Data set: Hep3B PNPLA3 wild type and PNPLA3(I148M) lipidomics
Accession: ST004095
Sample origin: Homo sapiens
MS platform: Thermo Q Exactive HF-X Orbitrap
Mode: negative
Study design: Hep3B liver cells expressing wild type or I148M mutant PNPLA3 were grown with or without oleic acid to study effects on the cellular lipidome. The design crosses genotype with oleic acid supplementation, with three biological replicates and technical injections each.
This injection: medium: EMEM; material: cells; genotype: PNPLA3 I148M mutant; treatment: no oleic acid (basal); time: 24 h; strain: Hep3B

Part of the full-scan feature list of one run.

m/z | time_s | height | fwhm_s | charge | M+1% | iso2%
784.5121 | 769 | 1.0e6 | 10 | 1 | 61 | -
754.5404 | 770 | 7.6e5 | 8 | 1 | 49 | -
1460.0700 | 770 | 4.4e5 | 9 | 1 | 95 | 57
792.5765 | 771 | 5.4e5 | 4 | 1 | 44 | -
1502.1166 | 771 | 1.5e6 | 10 | 1 | 78 | 41
1529.1343 | 771 | 5.6e5 | 10 | 1 | 54 | 18
901.5812 | 772 | 1.1e6 | 6 | 1 | 54 | 18
742.5400 | 773 | 7.1e7 | 9 | 1 | 46 | 12
581.5264 | 773 | 7.5e5 | 20 | - | - | -
1486.0839 | 773 | 5.2e5 | 6 | 1 | 93 | 57
810.5275 | 774 | 2.1e6 | 10 | 1 | 44 | -
854.5919 | 775 | 1.7e7 | 14 | 1 | 55 | -
865.5792 | 775 | 9.0e5 | 10 | 1 | 31 | -
922.5790 | 775 | 5.8e5 | 9 | - | - | -
582.5295 | 777 | 4.4e5 | 16 | - | - | -
862.5610 | 777 | 4.3e5 | 11 | - | - | -
1552.1332 | 778 | 7.2e5 | 13 | 1 | 92 | 51
736.5295 | 778 | 3.2e5 | 7 | 1 | 52 | -
1510.0847 | 778 | 7.7e5 | 6 | 1 | 85 | 42
1027.8660 | 779 | 4.2e6 | 9 | 1 | 69 | 26
889.5826 | 779 | 1.1e6 | 10 | 1 | 66 | -
1095.8530 | 780 | 8.9e5 | 10 | 1 | 76 | -
834.5273 | 781 | 5.9e6 | 9 | 1 | 48 | 15
1556.0833 | 781 | 1.5e6 | 8 | 1 | 110 | 52
749.5341 | 781 | 1.2e6 | 8 | 1 | 48 | 14
766.1526 | 781 | 9.7e5 | 8 | 1 | 48 | -
896.4971 | 781 | 9.5e5 | 9 | 1 | 48 | 13
814.5603 | 781 | 9.5e5 | 40 | 1 | 55 | -
791.5550 | 781 | 7.8e5 | 12 | - | - | -
772.7569 | 781 | 7.2e5 | 6 | - | - | -
760.3975 | 781 | 6.9e5 | 6 | - | - | -
1576.1321 | 781 | 6.7e5 | 8 | 1 | 106 | 65
880.5259 | 781 | 5.2e5 | 8 | 1 | 52 | -
766.9513 | 781 | 5.2e5 | 6 | 2 | 150 | -
773.7727 | 781 | 3.8e5 | 8 | - | - | -
761.3878 | 781 | 3.6e5 | 8 | - | - | -
850.5012 | 781 | 3.3e5 | 9 | - | - | -
766.5398 | 782 | 2.7e8 | 9 | 1 | 47 | 13
1534.0849 | 782 | 7.6e6 | 7 | 1 | 91 | 44
1526.1168 | 782 | 1.2e6 | 10 | 1 | 109 | 48
725.6419 | 782 | 9.4e5 | 23 | 1 | 53 | -
788.5450 | 783 | 2.6e7 | 13 | 1 | 49 | 14
1007.8987 | 783 | 1.3e6 | 7 | 1 | 64 | 25
746.6135 | 783 | 9.3e5 | 17 | 1 | 35 | -
1560.1001 | 783 | 4.2e5 | 10 | - | - | -
214.5022 | 783 | 4.2e5 | 12 | - | - | -
596.5260 | 784 | 7.2e5 | 8 | 1 | 36 | -
730.6191 | 784 | 7.1e5 | 14 | 1 | 24 | -
913.5814 | 784 | 6.0e5 | 6 | 1 | 59 | -
775.5501 | 784 | 2.9e6 | 11 | 1 | 50 | -
766.6692 | 784 | 3.5e5 | 9 | - | - | -
584.5257 | 785 | 6.9e5 | 7 | 1 | 38 | -
902.5160 | 785 | 4.6e5 | 12 | 1 | 45 | -
1561.1051 | 785 | 3.8e5 | 7 | 1 | 45 | -
792.5532 | 787 | 1.3e7 | 8 | 1 | 52 | 16
860.5422 | 787 | 4.7e5 | 6 | 1 | 53 | -
777.5532 | 788 | 4.6e5 | 14 | - | - | -
826.5611 | 789 | 5.7e5 | 11 | 1 | 45 | -
856.6039 | 790 | 3.6e6 | 30 | 1 | 47 | 14
898.5797 | 793 | 8.9e5 | 22 | 1 | 59 | 19
863.5661 | 794 | 5.4e5 | 7 | - | - | -
742.5401 | 796 | 3.6e7 | 8 | 1 | 46 | 12
730.5402 | 796 | 8.0e5 | 12 | 1 | 50 | -
811.5308 | 797 | 9.7e5 | 10 | - | - | -
878.5141 | 797 | 4.2e5 | 11 | 1 | 48 | -
838.5603 | 800 | 5.7e5 | 11 | 1 | 46 | -
797.6037 | 801 | 8.3e5 | 30 | 1 | 56 | -
889.5817 | 802 | 3.1e6 | 6 | 1 | 53 | 18
774.5452 | 805 | 2.6e6 | 8 | 1 | 52 | -
754.5398 | 805 | 1.4e6 | 9 | 1 | 46 | -
789.6121 | 808 | 4.0e5 | 16 | 1 | 56 | 16
1353.8252 | 808 | 3.5e5 | 7 | 1 | 80 | 36
780.5560 | 810 | 7.3e5 | 9 | 1 | 47 | 14
792.5780 | 813 | 1.8e6 | 11 | 1 | 48 | -
1124.7313 | 813 | 9.0e5 | 8 | 1 | 64 | 24
915.5979 | 817 | 5.1e5 | 7 | 1 | 52 | 15
756.5555 | 818 | 2.1e6 | 10 | 1 | 48 | 16
845.6113 | 818 | 1.2e6 | 21 | 1 | 31 | -
792.5571 | 819 | 2.4e6 | 8 | 1 | 50 | -
768.5557 | 821 | 1.6e7 | 7 | 1 | 47 | 13
818.5933 | 821 | 7.4e6 | 22 | 1 | 48 | -
730.5401 | 821 | 6.4e6 | 10 | 1 | 46 | 11
844.6080 | 821 | 2.5e6 | 19 | - | - | -
836.5428 | 821 | 9.1e5 | 9 | 1 | 54 | -
700.5292 | 821 | 8.6e5 | 9 | 1 | 43 | 12
886.5808 | 821 | 4.9e5 | 21 | - | - | -
1176.7630 | 821 | 4.7e5 | 7 | 1 | 73 | 27
798.5275 | 821 | 3.3e5 | 10 | 1 | 58 | 14
856.6078 | 822 | 4.6e6 | 19 | - | - | -
858.6144 | 822 | 6.9e5 | 19 | 1 | 19 | -
788.5829 | 822 | 3.4e5 | 21 | 1 | 47 | -
794.5710 | 823 | 1.3e6 | 14 | 1 | 49 | 18
726.5453 | 823 | 6.7e5 | 11 | 1 | 48 | 12
857.6112 | 824 | 2.4e6 | 19 | - | - | -
882.6234 | 824 | 1.4e6 | 20 | 1 | 53 | 16
820.5973 | 827 | 1.1e6 | 22 | 1 | 40 | 11
750.5451 | 830 | 5.7e6 | 8 | 1 | 47 | 12
802.5610 | 831 | 6.5e5 | 56 | 1 | 45 | -
780.5557 | 832 | 2.8e6 | 8 | 1 | 48 | 14
1150.7472 | 833 | 6.9e5 | 6 | 1 | 66 | 25
840.5757 | 833 | 5.1e5 | 12 | 1 | 56 | 20
610.5418 | 835 | 3.0e6 | 6 | 1 | 44 | 9
678.5294 | 835 | 2.3e6 | 6 | 1 | 41 | 12
866.5915 | 836 | 4.2e5 | 12 | 1 | 56 | -
790.5972 | 843 | 5.9e5 | 27 | 1 | 48 | 8
226.9782 | 843 | 5.0e5 | 27 | 1 | 5 | -
794.5714 | 847 | 8.5e6 | 6 | 1 | 52 | 14
248.9603 | 847 | 4.6e6 | 62 | 1 | 5 | 1
862.5590 | 847 | 5.3e5 | 8 | 1 | 52 | -
768.5557 | 851 | 1.1e7 | 8 | 1 | 48 | -
836.5428 | 851 | 7.6e5 | 8 | 1 | 49 | -
1397.8521 | 851 | 4.5e5 | 7 | 1 | 70 | 34
704.5452 | 854 | 6.5e5 | 6 | 1 | 44 | 10
829.6448 | 855 | 1.4e6 | 14 | 1 | 53 | -
636.5576 | 855 | 7.4e5 | 7 | 1 | 47 | 11
818.5718 | 859 | 6.6e5 | 6 | 1 | 53 | -
820.5867 | 860 | 5.1e6 | 8 | 1 | 55 | 16
888.5741 | 860 | 3.4e5 | 8 | 1 | 49 | 19
803.6291 | 861 | 4.0e6 | 17 | 1 | 48 | 15
718.5397 | 862 | 1.4e6 | 7 | 1 | 42 | 13
800.6267 | 862 | 4.5e5 | 8 | 1 | 61 | 15
874.5791 | 863 | 6.9e5 | 12 | 1 | 43 | 16
908.6392 | 863 | 6.6e5 | 17 | 1 | 52 | 22
806.5923 | 864 | 1.1e7 | 14 | 1 | 48 | 15
770.5710 | 864 | 8.0e6 | 8 | 1 | 46 | 14
858.6233 | 864 | 7.4e6 | 16 | 1 | 53 | 16
838.5584 | 864 | 5.3e5 | 8 | 1 | 35 | -
926.6106 | 864 | 4.1e5 | 16 | 1 | 61 | 23
855.6601 | 866 | 4.0e6 | 14 | 1 | 52 | 16
1490.1159 | 868 | 4.1e5 | 7 | 1 | 94 | 47
744.5556 | 869 | 5.3e7 | 9 | 1 | 47 | 12
834.6143 | 869 | 3.8e6 | 21 | - | - | -
812.5429 | 869 | 2.7e6 | 9 | 1 | 45 | 15
880.5302 | 869 | 5.1e5 | 11 | 1 | 53 | 16
874.5133 | 869 | 4.6e5 | 9 | 1 | 45 | 18
1532.1626 | 870 | 5.8e5 | 8 | 1 | 89 | 49
832.6081 | 871 | 2.8e7 | 22 | 1 | 50 | -
1381.8569 | 871 | 1.5e6 | 7 | 1 | 88 | 37
609.5577 | 871 | 1.1e6 | 19 | 1 | 54 | 13
835.6173 | 871 | 8.7e5 | 21 | 1 | 23 | -
901.5984 | 871 | 8.4e5 | 25 | 1 | 36 | 9
842.5918 | 871 | 7.7e5 | 27 | 1 | 52 | -
776.5609 | 871 | 5.0e5 | 7 | 1 | 54 | -
782.5711 | 872 | 7.8e5 | 8 | 1 | 53 | 14
900.5952 | 874 | 1.8e6 | 23 | - | - | -
1194.7733 | 874 | 1.4e6 | 6 | 1 | 70 | 25
890.5940 | 876 | 3.7e5 | 11 | 1 | 51 | -
968.5825 | 877 | 3.7e5 | 25 | - | - | -
677.5453 | 879 | 8.2e5 | 20 | 1 | 43 | -
816.5766 | 880 | 1.8e6 | 31 | 1 | 48 | 20
793.6296 | 882 | 6.4e5 | 44 | - | - | -
794.5713 | 883 | 6.0e6 | 8 | 1 | 50 | 17
829.6449 | 883 | 2.9e6 | 16 | 1 | 51 | 15
813.5980 | 883 | 1.4e6 | 44 | 1 | 56 | -
862.5588 | 883 | 3.6e5 | 8 | 1 | 47 | -
1355.8413 | 885 | 1.4e6 | 7 | 1 | 77 | 38
882.6237 | 888 | 4.4e5 | 17 | 1 | 52 | -
1178.7786 | 897 | 3.9e6 | 7 | 1 | 69 | 28
1246.7653 | 897 | 4.5e5 | 7 | 1 | 67 | 30
843.6605 | 904 | 1.3e6 | 16 | 1 | 53 | 16
1381.8574 | 904 | 4.8e5 | 7 | 1 | 79 | 36
802.5768 | 905 | 8.2e5 | 8 | 1 | 52 | -
248.9603 | 909 | 9.9e6 | 17 | 1 | 5 | 1
1220.7499 | 909 | 5.5e5 | 6 | 1 | 77 | 31
639.5209 | 909 | 4.2e5 | 6 | 1 | 39 | 11
293.1760 | 909 | 4.1e5 | 11 | 1 | 22 | -
467.4470 | 909 | 3.4e5 | 15 | 1 | 31 | 8
1152.7630 | 910 | 4.4e6 | 6 | 1 | 67 | 26
384.9354 | 911 | 4.3e5 | 37 | 1 | 9 | -
796.5871 | 917 | 9.7e5 | 8 | - | - | -
758.5712 | 917 | 6.3e5 | 10 | 1 | 44 | 12
822.6027 | 919 | 1.5e6 | 7 | 1 | 53 | 15
728.5609 | 919 | 5.2e5 | 9 | 1 | 44 | 12
870.6689 | 920 | 3.9e5 | 7 | 1 | 57 | 14
817.6455 | 923 | 6.7e5 | 19 | 1 | 50 | 16
778.5765 | 928 | 2.5e6 | 7 | 1 | 53 | 14
846.6240 | 928 | 4.0e5 | 27 | 1 | 50 | -
1178.7787 | 929 | 1.0e6 | 7 | 1 | 72 | 34
732.5769 | 930 | 8.4e5 | 8 | 1 | 43 | 12
1369.8574 | 930 | 5.1e5 | 8 | 1 | 72 | 35
664.5892 | 931 | 6.6e5 | 8 | 1 | 42 | 11
622.5784 | 933 | 3.6e5 | 7 | 1 | 40 | 9
690.5662 | 933 | 3.4e5 | 7 | 1 | 42 | 10
228.9055 | 934 | 3.2e5 | 49 | - | - | -
706.5611 | 934 | 1.4e6 | 7 | 1 | 42 | 10
638.5734 | 934 | 1.3e6 | 7 | 1 | 42 | 11
844.6630 | 937 | 4.4e5 | 17 | 1 | 39 | -
843.6607 | 940 | 8.3e5 | 16 | - | - | -
707.5953 | 940 | 4.5e5 | 5 | 1 | 50 | 12
758.5923 | 941 | 4.9e6 | 5 | 1 | 50 | 13
690.6047 | 941 | 4.6e6 | 5 | 1 | 51 | 12
781.6083 | 941 | 8.3e5 | 11 | 1 | 52 | 14
680.5759 | 941 | 4.7e5 | 6 | 1 | 53 | 35
854.6733 | 943 | 2.3e6 | 6 | 1 | 56 | 17
922.6608 | 943 | 5.0e5 | 6 | 1 | 56 | 18
638.5733 | 944 | 8.6e5 | 5 | 1 | 44 | 9
713.6208 | 944 | 7.6e5 | 12 | 1 | 53 | 16
857.6761 | 947 | 2.0e7 | 14 | 1 | 54 | 16
925.6634 | 947 | 1.7e6 | 14 | 1 | 56 | 18
814.6014 | 947 | 8.1e5 | 54 | - | - | -
797.6560 | 947 | 7.1e5 | 12 | 1 | 44 | 14
993.6509 | 947 | 5.0e5 | 14 | 1 | 54 | 19
793.6294 | 948 | 7.0e5 | 49 | 1 | 52 | 17
772.5868 | 949 | 2.6e6 | 7 | - | - | -
798.6043 | 950 | 1.5e6 | 23 | 1 | 45 | 11
774.5933 | 950 | 3.5e5 | 7 | - | - | -
1399.8669 | 952 | 3.4e5 | 6 | 1 | 76 | 39
664.5890 | 953 | 3.6e6 | 5 | 1 | 44 | 10
732.5767 | 953 | 3.1e6 | 6 | 1 | 48 | 12
1166.7786 | 953 | 1.4e6 | 7 | 1 | 66 | 29
846.6012 | 953 | 6.4e5 | 7 | 1 | 58 | -
1409.8883 | 953 | 6.0e5 | 6 | 1 | 90 | 35
828.6579 | 954 | 3.1e6 | 6 | 1 | 55 | 15
896.6448 | 954 | 7.3e5 | 6 | 1 | 62 | 19
1222.8046 | 956 | 4.9e5 | 6 | 1 | 82 | 31
848.6167 | 958 | 7.6e5 | 7 | 1 | 59 | 15
773.5903 | 960 | 1.2e6 | 8 | - | - | -
771.6371 | 960 | 4.5e5 | 16 | 1 | 51 | -
886.6550 | 960 | 3.9e5 | 22 | 1 | 68 | 18
831.6607 | 961 | 1.2e7 | 16 | 1 | 50 | 14
899.6478 | 961 | 1.0e6 | 16 | 1 | 53 | 16
861.6425 | 966 | 5.3e5 | 29 | 1 | 38 | 9
834.6231 | 966 | 4.8e5 | 22 | 1 | 47 | 15
844.6078 | 967 | 1.7e6 | 24 | 1 | 54 | 16
1383.8728 | 968 | 3.2e6 | 7 | 1 | 75 | 33
746.5891 | 968 | 1.4e6 | 5 | 1 | 53 | 13
678.6045 | 968 | 1.2e6 | 6 | 1 | 49 | 13
797.6028 | 968 | 9.4e5 | 76 | - | - | -
705.5768 | 968 | 6.7e5 | 10 | 1 | 45 | 13
1451.8607 | 968 | 5.9e5 | 5 | 1 | 84 | 35
637.5893 | 968 | 5.7e5 | 11 | 1 | 46 | -
813.5981 | 970 | 1.6e6 | 54 | - | - | -
822.6026 | 971 | 3.2e6 | 7 | 1 | 54 | 19
1196.7890 | 971 | 1.3e6 | 6 | 1 | 74 | 27
860.6393 | 971 | 1.0e6 | 27 | - | - | -
854.6732 | 971 | 6.1e5 | 6 | 1 | 49 | 18
1206.8100 | 973 | 1.6e6 | 5 | 1 | 64 | 28
859.6857 | 980 | 1.3e6 | 15 | 1 | 34 | 10
652.5891 | 980 | 4.7e5 | 8 | 1 | 48 | 10
720.5765 | 980 | 4.5e5 | 9 | 1 | 55 | 16
1180.7944 | 988 | 7.8e6 | 6 | 1 | 71 | 29
1248.7809 | 988 | 1.1e6 | 6 | 1 | 69 | 27
871.6918 | 991 | 4.6e5 | 20 | - | - | -
678.6045 | 992 | 9.5e5 | 6 | 1 | 51 | 15
842.6732 | 992 | 8.3e5 | 6 | 1 | 53 | 15
756.5918 | 998 | 3.5e5 | 8 | 1 | 46 | -
646.6143 | 1002 | 6.3e5 | 5 | 1 | 47 | 12
692.6203 | 1003 | 1.2e7 | 5 | 1 | 48 | 12
760.6079 | 1003 | 9.4e6 | 5 | 1 | 49 | 13
682.5916 | 1003 | 1.3e6 | 5 | 1 | 46 | 39
709.6109 | 1003 | 9.7e5 | 6 | 1 | 51 | 11
676.6252 | 1003 | 7.8e5 | 5 | 1 | 46 | 12
744.6134 | 1003 | 4.8e5 | 5 | - | - | -
806.6041 | 1004 | 9.0e5 | 9 | 1 | 51 | 17
845.6760 | 1005 | 3.0e6 | 17 | 1 | 54 | 17
1011.8716 | 1005 | 5.5e5 | 7 | 1 | 73 | 26
1079.8583 | 1006 | 4.7e5 | 7 | 1 | 72 | 25
872.6843 | 1007 | 7.2e5 | 5 | 1 | 51 | 15
882.7046 | 1011 | 9.8e5 | 6 | 1 | 60 | 22
650.6097 | 1012 | 1.1e6 | 6 | 1 | 47 | 11
718.5979 | 1012 | 8.7e5 | 6 | 1 | 40 | 11
666.6048 | 1013 | 7.0e6 | 6 | 1 | 45 | 11
734.5924 | 1013 | 5.4e6 | 6 | 1 | 46 | 12
656.5760 | 1013 | 7.7e5 | 6 | 1 | 42 | 33
683.5945 | 1013 | 5.8e5 | 6 | 1 | 47 | -
620.5987 | 1013 | 3.9e5 | 6 | 1 | 47 | 13
780.5822 | 1013 | 3.7e5 | 6 | 1 | 47 | 17
1194.8096 | 1015 | 5.2e5 | 6 | 1 | 63 | 28
826.6339 | 1018 | 6.2e5 | 7 | 1 | 52 | 14
748.6078 | 1019 | 3.5e5 | 5 | 1 | 55 | 13
384.9354 | 1022 | 4.4e5 | 48 | - | - | -
874.6338 | 1023 | 5.7e5 | 6 | 1 | 61 | 24
856.6888 | 1025 | 6.9e6 | 6 | 1 | 55 | 17
924.6762 | 1025 | 1.7e6 | 5 | 1 | 59 | 16
810.6825 | 1025 | 4.2e5 | 5 | 1 | 49 | 17
692.6202 | 1026 | 8.7e6 | 5 | 1 | 49 | 13
760.6078 | 1026 | 7.4e6 | 5 | 1 | 50 | 13
885.7071 | 1026 | 2.1e6 | 16 | 1 | 57 | 18
1411.9039 | 1026 | 9.3e5 | 5 | 1 | 77 | 39
709.6109 | 1026 | 7.1e5 | 5 | 1 | 41 | 13
806.5976 | 1026 | 4.5e5 | 5 | 1 | 62 | 27
682.5914 | 1027 | 8.7e5 | 5 | 1 | 45 | 30
646.6142 | 1027 | 4.7e5 | 5 | 1 | 33 | 12
800.6180 | 1028 | 2.2e6 | 6 | 1 | 49 | 14
1224.8201 | 1029 | 3.7e5 | 5 | 1 | 72 | 28
706.6359 | 1034 | 3.8e5 | 6 | 1 | 53 | 16
774.6233 | 1034 | 3.5e5 | 5 | 1 | 55 | 15
872.6387 | 1035 | 6.7e5 | 20 | 1 | 56 | -
850.6334 | 1037 | 1.8e6 | 6 | 1 | 56 | 18
746.6135 | 1037 | 6.0e5 | 78 | 1 | 29 | -
859.6915 | 1040 | 1.6e7 | 15 | 1 | 55 | 16
927.6789 | 1040 | 1.6e6 | 15 | 1 | 58 | 17
1011.8713 | 1040 | 1.3e6 | 6 | 1 | 73 | 27
1079.8585 | 1040 | 1.0e6 | 6 | 1 | 70 | 27
995.6662 | 1040 | 5.5e5 | 15 | 1 | 58 | 23
799.6680 | 1040 | 5.4e5 | 15 | 1 | 54 | -
1208.8252 | 1044 | 2.4e6 | 5 | 1 | 69 | 31
680.6200 | 1045 | 2.6e6 | 7 | 1 | 49 | 14
748.6076 | 1045 | 2.3e6 | 7 | 1 | 48 | 14
826.6335 | 1046 | 4.1e5 | 8 | 1 | 57 | 19
870.7042 | 1050 | 4.0e5 | 6 | 1 | 58 | 16
1310.1211 | 1050 | 3.9e5 | 5 | 1 | 93 | 43
720.6516 | 1060 | 2.3e6 | 5 | 1 | 51 | 11
788.6392 | 1060 | 1.8e6 | 5 | 1 | 51 | 13
652.6253 | 1063 | 3.9e5 | 6 | 1 | 48 | 12
694.6358 | 1074 | 2.2e7 | 5 | 1 | 46 | 12
762.6234 | 1074 | 1.2e7 | 5 | 1 | 49 | 13
678.6408 | 1074 | 2.2e6 | 5 | 1 | 43 | 10
684.6069 | 1074 | 1.8e6 | 5 | 1 | 46 | 36
711.6261 | 1074 | 1.2e6 | 5 | 1 | 50 | 13
648.6300 | 1074 | 1.1e6 | 5 | 1 | 50 | 10
746.6271 | 1074 | 8.6e5 | 4 | 1 | 57 | 13
873.7072 | 1074 | 4.4e5 | 20 | 1 | 58 | 21
808.6133 | 1074 | 9.2e5 | 5 | 1 | 53 | 22
884.7201 | 1075 | 2.5e6 | 5 | 1 | 56 | 16
952.7075 | 1075 | 4.1e5 | 5 | 1 | 68 | 19
828.6496 | 1084 | 2.2e6 | 6 | 1 | 52 | 15
1369.9172 | 1094 | 3.3e5 | 10 | 1 | 72 | 29
708.6518 | 1098 | 5.7e5 | 9 | 1 | 54 | 19
776.6393 | 1098 | 3.5e5 | 9 | 1 | 64 | 25
1395.9327 | 1099 | 7.8e5 | 9 | 1 | 83 | 39
888.7262 | 1102 | 4.8e5 | 19 | - | - | -
1421.9489 | 1105 | 1.2e6 | 9 | 1 | 88 | 41
887.7230 | 1105 | 8.7e5 | 20 | - | - | -
1447.9645 | 1112 | 7.8e5 | 9 | 1 | 97 | -
680.6567 | 1115 | 8.9e5 | 5 | 1 | 47 | 11
748.6454 | 1116 | 3.3e5 | 5 | 1 | 49 | 16
722.6675 | 1120 | 3.8e6 | 4 | 1 | 51 | 14
790.6549 | 1120 | 1.9e6 | 4 | 1 | 54 | 15
712.6386 | 1120 | 3.9e5 | 4 | 1 | 43 | 39
1371.9328 | 1120 | 3.8e5 | 10 | 1 | 82 | 43
1397.9483 | 1123 | 1.3e6 | 10 | 1 | 88 | 42
1423.9645 | 1128 | 2.5e6 | 10 | 1 | 86 | 40
1445.9459 | 1128 | 4.3e5 | 9 | 1 | 79 | -
1473.9772 | 1128 | 4.2e5 | 13 | 1 | 88 | -
1449.9798 | 1134 | 2.2e6 | 10 | 1 | 81 | 40
859.5880 | 1134 | 3.2e5 | 105 | 1 | 64 | -
1471.9622 | 1135 | 3.7e5 | 10 | 1 | 84 | -
1475.9922 | 1143 | 3.6e5 | 24 | 1 | 88 | -
1437.9807 | 1144 | 3.5e5 | 9 | 1 | 89 | 40
1399.9636 | 1149 | 7.4e5 | 13 | 1 | 85 | 41
1425.9797 | 1151 | 2.1e6 | 11 | 1 | 84 | 41
1447.9617 | 1151 | 4.0e5 | 11 | 1 | 93 | -
1451.9953 | 1156 | 2.5e6 | 10 | 1 | 88 | 44
1473.9770 | 1156 | 4.3e5 | 11 | 1 | 107 | -
527.4669 | 1158 | 4.0e5 | 107 | - | - | -
555.4985 | 1158 | 3.4e5 | 103 | - | - | -
1401.9792 | 1175 | 4.0e5 | 14 | 1 | 93 | 45
1427.9949 | 1176 | 8.8e5 | 12 | 1 | 86 | 44
1454.0101 | 1177 | 8.1e5 | 11 | 1 | 89 | 42
228.9055 | 1180 | 6.3e5 | 220 | - | - | -
248.9723 | 1196 | 3.3e5 | 32 | - | - | -
1430.0102 | 1197 | 3.4e5 | 14 | 1 | 69 | 37
1403.9947 | 1198 | 5.4e5 | 11 | 1 | 84 | 40
378.9184 | 1212 | 3.5e5 | 16 | - | - | -
310.9310 | 1213 | 4.6e5 | 12 | - | - | -
226.9782 | 1216 | 1.5e6 | 147 | 1 | 5 | -
316.9477 | 1216 | 1.2e6 | 14 | - | - | -
264.9343 | 1216 | 7.8e5 | 11 | 1 | 5 | -
271.0160 | 1216 | 7.7e5 | 105 | 1 | 6 | -
242.9434 | 1216 | 6.4e5 | 13 | 1 | 6 | -
248.9722 | 1216 | 5.1e5 | 62 | - | - | -
250.9643 | 1216 | 3.6e5 | 14 | - | - | -
384.9353 | 1219 | 3.6e6 | 48 | 1 | 7 | -
232.9864 | 1219 | 4.8e5 | 109 | 1 | 6 | -
452.9227 | 1219 | 4.4e5 | 37 | - | - | -
520.9100 | 1219 | 2.6e6 | 34 | - | - | -
368.9615 | 1228 | 6.1e5 | 36 | - | - | -
903.7664 | 1243 | 4.3e5 | 5 | 1 | 65 | 20
877.7508 | 1245 | 3.7e5 | 4 | 1 | 67 | 20
248.9602 | 1248 | 4.3e7 | 36 | 1 | 5 | -
264.9344 | 1248 | 7.5e5 | 14 | 1 | 7 | 8
520.9101 | 1268 | 3.1e6 | 24 | 1 | 9 | 3
384.9354 | 1269 | 3.6e6 | 27 | 1 | 8 | 2
504.9366 | 1269 | 3.5e5 | 24 | - | - | -
248.9722 | 1270 | 4.7e5 | 40 | - | - | -
813.5979 | 1287 | 3.2e5 | 10 | 1 | 51 | -
294.9502 | 1290 | 3.6e5 | 27 | - | - | -
202.9285 | 1291 | 4.0e5 | 107 | - | - | -
453.4314 | 1291 | 3.6e5 | 19 | 1 | 40 | -
481.4627 | 1292 | 4.0e5 | 9 | 1 | 40 | -
520.9100 | 1300 | 3.3e6 | 10 | - | - | -
368.9615 | 1300 | 6.1e5 | 10 | 1 | 9 | -
329.0326 | 1300 | 4.5e5 | 176 | - | - | -
504.9366 | 1300 | 3.8e5 | 9 | 1 | 10 | -
248.9602 | 1323 | 2.0e7 | 40 | 1 | 5 | -
384.9353 | 1323 | 3.0e6 | 40 | 1 | 7 | 2
520.9100 | 1323 | 2.4e6 | 29 | 1 | 10 | 3
368.9615 | 1323 | 5.0e5 | 37 | - | - | -
226.9782 | 1324 | 8.8e5 | 187 | - | - | -
271.0160 | 1324 | 4.4e5 | 28 | 1 | 6 | -
329.0326 | 1325 | 4.0e5 | 186 | 1 | 9 | -
797.6027 | 1331 | 3.7e5 | 10 | 1 | 53 | 13
813.5979 | 1332 | 6.0e5 | 11 | 1 | 46 | 13
467.4469 | 1336 | 3.5e5 | 212 | 1 | 35 | 6
499.4356 | 1399 | 3.5e5 | 186 | - | - | -
729.6157 | 1401 | 1.8e6 | 193 | 1 | 50 | 15
747.6167 | 1405 | 3.3e5 | 193 | - | - | -
725.6419 | 1433 | 5.6e5 | 193 | - | - | -
813.5979 | 1434 | 9.9e5 | 98 | - | - | -
